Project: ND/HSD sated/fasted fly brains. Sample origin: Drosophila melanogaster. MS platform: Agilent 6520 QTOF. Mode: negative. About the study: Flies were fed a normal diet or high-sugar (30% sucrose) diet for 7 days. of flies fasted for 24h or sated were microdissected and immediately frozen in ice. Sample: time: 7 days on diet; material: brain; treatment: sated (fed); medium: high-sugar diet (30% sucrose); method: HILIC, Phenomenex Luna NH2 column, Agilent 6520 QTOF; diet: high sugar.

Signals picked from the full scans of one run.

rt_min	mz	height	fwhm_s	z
1.77	770.559	8.8e2	15	-
1.77	553.197	8.7e2	5	-
1.77	645.120	7.7e2	13	-
1.78	445.199	3.2e3	5	1
1.78	838.558	2.3e3	12	1
1.78	764.532	2.0e3	11	1
1.78	758.564	1.0e3	12	-
1.78	691.458	9.0e2	12	-
1.78	720.460	7.8e2	7	-
1.80	193.049	1.8e3	17	-
1.80	700.499	1.1e3	8	-
1.80	854.552	1.1e3	7	-
1.80	1030.001	1.0e3	6	-
1.80	786.521	7.9e2	6	-
1.82	247.049	1.6e3	33	-
1.82	693.450	1.5e3	8	1
1.82	210.915	1.5e3	36	-
1.82	852.541	1.4e3	31	-
1.82	721.472	1.0e3	6	1
1.82	719.464	9.5e2	7	-
1.82	878.554	8.8e2	26	1
1.82	672.464	8.7e2	15	-
1.82	188.938	8.1e2	33	-
1.83	141.016	1.9e3	24	-
1.83	121.030	1.1e3	18	-
1.85	681.299	2.0e3	11	1
1.85	387.270	1.4e3	4	-
1.85	138.941	1.1e3	39	-
1.85	582.348	1.1e3	11	-
1.85	826.534	9.8e2	24	1
1.85	727.337	8.7e2	24	-
1.85	415.240	7.5e2	9	-
1.87	699.493	2.3e3	10	-
1.87	374.290	1.4e3	16	-
1.87	854.557	1.3e3	29	1
1.87	637.311	1.1e3	12	-
1.87	367.212	1.0e3	21	-
1.87	720.490	1.0e3	5	-
1.87	94.981	1.0e3	39	-
1.87	414.292	9.8e2	24	-
